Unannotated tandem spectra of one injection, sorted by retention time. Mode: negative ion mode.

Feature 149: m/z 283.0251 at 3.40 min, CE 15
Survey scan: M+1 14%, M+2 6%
(203.0692,100)
(160.0513,36)
(188.0472,30)
(204.0735,19)
(161.0609,10)
(283.0265,9)
(189.0491,6)
(159.0442,5)
(145.0278,5)
(207.1026,5)
(161.0549,4)
(146.0377,3)
(137.0255,3)
(154.0385,2)

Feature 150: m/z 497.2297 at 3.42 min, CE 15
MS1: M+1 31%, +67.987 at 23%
(319.1915,100)
(279.0720,65)
(320.1540,65)
(187.0087,57)
(321.1642,52)
(175.0237,50)
(480.1761,46)
(301.0321,46)
(230.9994,44)
(116.9267,43)
(433.0568,42)
(223.0286,40)
(173.0268,39)
(364.0497,39)

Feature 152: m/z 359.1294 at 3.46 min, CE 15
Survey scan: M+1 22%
(185.1177,100)
(183.0995,8)
(139.1105,6)
(85.0309,5)
(162.0336,5)
(123.0077,4)
(299.1463,4)
(186.1204,4)
(184.1030,4)
(129.0210,4)
(251.1229,4)
(167.0518,3)
(113.0257,3)
(203.0002,3)

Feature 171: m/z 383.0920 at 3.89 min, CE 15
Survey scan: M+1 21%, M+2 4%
(180.9162,100)
(189.0952,93)
(163.1109,92)
(262.8431,86)
(181.0485,78)
(314.1956,69)
(351.0143,68)
(149.0574,66)
(304.0771,64)
(207.0628,61)
(275.0515,59)
(172.0955,54)
(369.1917,51)
(207.1021,49)

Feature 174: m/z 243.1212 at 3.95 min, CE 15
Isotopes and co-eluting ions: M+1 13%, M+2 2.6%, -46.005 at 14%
(142.0656,100)
(143.0686,13)
(168.0437,9)
(140.0506,8)
(199.0867,2)
(116.0512,2)
(100.0039,1)
(145.0301,1)
(165.0046,1)

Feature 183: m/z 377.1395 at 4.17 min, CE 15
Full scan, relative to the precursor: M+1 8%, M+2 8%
(160.0757,100)
(204.0648,54)
(151.0391,25)
(93.0337,15)
(200.0717,12)
(130.0682,9)
(334.2034,9)
(243.0848,8)
(334.2100,8)
(347.3440,7)
(103.0517,7)
(152.0429,7)
(242.0140,7)
(187.0074,6)

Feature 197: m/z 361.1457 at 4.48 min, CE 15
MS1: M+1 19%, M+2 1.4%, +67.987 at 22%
(163.0600,100)
(241.1355,91)
(282.0703,91)
(288.1092,89)
(271.9104,83)
(209.0771,80)
(189.1299,78)
(203.0715,72)
(251.0234,65)
(309.1227,65)
(291.1241,61)
(150.9957,59)
(258.0923,59)
(301.1569,59)

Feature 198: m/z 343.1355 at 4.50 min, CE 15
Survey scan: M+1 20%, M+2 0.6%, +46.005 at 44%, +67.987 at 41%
(209.0777,100)
(141.0914,18)
(163.0742,10)
(135.0435,7)
(343.1396,7)
(75.0086,6)
(231.0655,6)
(167.1114,6)
(154.0543,5)
(85.0319,5)
(147.0468,5)
(161.0585,5)
(84.0238,4)
(123.0846,4)

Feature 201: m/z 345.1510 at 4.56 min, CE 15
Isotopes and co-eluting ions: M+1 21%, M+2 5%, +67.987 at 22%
(209.0814,100)
(83.0504,71)
(269.0827,63)
(277.0494,60)
(345.1489,60)
(301.0616,59)
(113.0243,42)
(155.9872,41)
(267.0581,40)
(210.0849,39)
(130.0835,36)
(277.1003,35)
(107.0500,33)
(301.7773,33)

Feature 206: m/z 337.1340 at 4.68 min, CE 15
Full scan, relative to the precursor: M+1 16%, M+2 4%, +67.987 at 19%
(269.1473,100)
(145.0624,56)
(207.1492,37)
(140.1084,32)
(270.1509,17)
(275.0516,9)
(132.0478,9)
(146.0652,9)
(127.0506,8)
(251.1334,7)
(196.0369,7)
(249.0728,6)
(128.0334,6)
(270.1563,5)

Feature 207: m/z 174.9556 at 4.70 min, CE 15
(130.9667,100)
(128.0507,97)
(108.0220,53)
(86.9779,50)
(133.0652,47)

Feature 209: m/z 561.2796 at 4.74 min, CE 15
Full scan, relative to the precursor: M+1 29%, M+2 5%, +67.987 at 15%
(269.1481,100)
(319.1879,46)
(561.2789,20)
(145.0612,19)
(127.0512,17)
(270.1511,16)
(207.1483,14)
(495.2145,11)
(251.1372,8)
(320.1910,6)
(109.0410,6)
(225.1588,4)
(128.0349,4)
(208.1533,3)

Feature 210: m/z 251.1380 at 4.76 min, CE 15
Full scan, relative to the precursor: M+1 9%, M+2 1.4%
(196.1042,100)
(127.0484,85)
(190.1296,79)
(110.0423,73)
(157.0977,72)
(137.0605,70)
(129.0397,67)
(205.0587,67)
(82.0309,55)
(127.0549,54)
(136.0512,51)
(180.8872,45)

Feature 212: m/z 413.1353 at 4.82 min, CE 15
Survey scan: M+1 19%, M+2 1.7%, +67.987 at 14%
(345.1509,100)
(346.1534,22)
(113.0250,5)
(85.0295,5)
(367.1318,4)
(349.1991,3)
(368.1330,3)
(75.0085,2)
(86.0333,2)
(347.1533,2)
(271.0432,2)
(348.1396,1)
(129.0181,1)
(367.1197,1)

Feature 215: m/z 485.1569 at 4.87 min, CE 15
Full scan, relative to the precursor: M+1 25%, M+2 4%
(485.1588,100)
(250.1203,65)
(235.0954,61)
(233.1161,38)
(180.0414,37)
(167.0348,31)
(113.0232,28)
(218.0899,25)
(165.0556,25)
(265.1401,21)
(85.0285,20)
(293.0985,20)
(175.0248,20)
(250.1142,19)

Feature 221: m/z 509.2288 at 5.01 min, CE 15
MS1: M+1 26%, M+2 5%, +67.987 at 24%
(333.2024,100)
(334.2052,15)
(509.2254,9)
(443.1660,4)
(113.0234,4)
(377.1419,4)
(421.1231,3)
(319.1852,2)
(99.0091,2)
(85.0280,2)
(373.1041,2)
(95.0137,2)
(175.0248,1)
(335.2076,1)

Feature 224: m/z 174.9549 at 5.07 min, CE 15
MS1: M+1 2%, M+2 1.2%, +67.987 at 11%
(102.9710,100)
(165.0655,40)
(86.7658,27)

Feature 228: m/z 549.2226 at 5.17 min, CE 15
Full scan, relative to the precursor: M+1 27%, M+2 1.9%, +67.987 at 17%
(441.0162,100)
(239.0697,93)
(413.0930,80)
(79.9551,62)
(184.0036,62)
(279.1548,61)
(89.0248,59)
(191.9897,59)
(347.9859,57)
(348.1690,57)
(481.0955,50)
(87.0106,48)
(344.9708,48)
(138.8921,46)

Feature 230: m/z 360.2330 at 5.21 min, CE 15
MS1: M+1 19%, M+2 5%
(360.2334,100)
(156.1397,10)
(225.1096,6)
(342.0781,5)
(111.0816,5)
(293.1821,5)
(325.2027,4)
(85.0297,4)
(202.9903,4)
(262.0546,4)
(343.2284,4)
(114.9895,4)
(235.1733,4)
(197.0227,4)

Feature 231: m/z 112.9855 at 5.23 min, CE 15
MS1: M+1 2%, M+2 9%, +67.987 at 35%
(67.9611,100)
(84.9117,73)

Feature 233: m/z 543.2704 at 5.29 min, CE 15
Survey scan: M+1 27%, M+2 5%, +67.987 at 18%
(543.2704,100)
(277.2114,5)
(351.0810,5)
(477.2043,4)
(260.1039,4)
(227.0710,3)
(262.1281,3)
(408.1621,3)
(450.1877,3)
(213.0704,3)
(329.0973,3)
(478.2058,3)
(337.2338,2)
(426.2507,2)

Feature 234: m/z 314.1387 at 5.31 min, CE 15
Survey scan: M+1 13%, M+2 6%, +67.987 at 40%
(138.0577,100)
(208.8695,85)
(247.0997,77)
(255.0598,72)
(163.0775,66)
(203.0750,66)
(248.0629,60)
(112.9842,57)
(268.0306,53)
(123.0095,47)
(272.0153,47)
(163.0399,43)
(74.0252,40)
(196.0491,40)

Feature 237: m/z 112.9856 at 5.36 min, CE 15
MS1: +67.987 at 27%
(106.7832,100)

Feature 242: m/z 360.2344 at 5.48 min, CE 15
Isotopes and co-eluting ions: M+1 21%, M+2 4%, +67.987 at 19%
(360.2342,100)
(224.9335,5)
(280.0704,5)
(75.0093,5)
(240.2016,4)
(167.8893,4)
(157.1456,4)
(201.0913,4)
(284.2160,4)
(221.0773,3)
(176.1406,3)
(290.0464,3)
(198.1484,3)
(74.0237,3)

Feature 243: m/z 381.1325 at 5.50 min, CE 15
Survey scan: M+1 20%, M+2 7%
(381.1282,100)
(137.0244,34)
(220.1421,28)
(163.0385,27)
(223.8325,27)
(346.1990,26)
(338.1553,24)
(180.9103,20)
(183.0870,19)
(236.8427,18)
(235.8493,17)
(137.0934,16)
(317.2119,16)
(268.0663,16)

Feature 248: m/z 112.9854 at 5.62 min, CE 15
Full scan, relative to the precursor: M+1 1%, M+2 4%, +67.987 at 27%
(78.8730,100)
(52.1134,94)
(53.1968,94)

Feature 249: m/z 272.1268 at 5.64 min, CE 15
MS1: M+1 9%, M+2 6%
(159.0432,100)
(214.0640,53)
(145.0297,47)
(162.0885,45)
(142.0278,41)
(143.0687,41)
(229.1111,38)
(225.0902,37)
(108.0224,33)
(225.0999,31)
(163.0411,29)
(254.9819,28)
(193.0849,27)
(230.1179,26)

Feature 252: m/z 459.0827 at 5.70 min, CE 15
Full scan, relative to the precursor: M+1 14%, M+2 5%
(241.1207,100)
(459.0820,47)
(285.1073,41)
(187.0405,18)
(437.7229,17)
(217.0842,15)
(442.7924,15)
(117.0145,14)
(283.0582,14)
(239.1641,13)
(225.0895,13)
(215.0661,13)
(218.8707,12)
(226.0587,12)

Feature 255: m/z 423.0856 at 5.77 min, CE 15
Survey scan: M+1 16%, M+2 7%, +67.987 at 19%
(247.0952,100)
(113.0249,60)
(315.1523,50)
(249.0768,47)
(335.1196,35)
(232.0587,33)
(291.0797,31)
(72.0176,30)
(197.0563,29)
(199.1348,29)
(136.0586,28)
(332.2045,28)
(360.0627,28)
(231.0604,26)

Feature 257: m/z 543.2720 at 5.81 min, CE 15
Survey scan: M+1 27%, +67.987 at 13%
(543.2734,100)
(461.1364,36)
(285.1095,22)
(477.1597,7)
(497.1303,6)
(261.1065,4)
(436.0565,4)
(320.0995,4)
(477.2595,4)
(482.2440,4)
(289.0508,4)
(345.1345,4)
(390.8227,4)
(102.9337,4)

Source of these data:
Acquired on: Waters SYNAPT G2-S
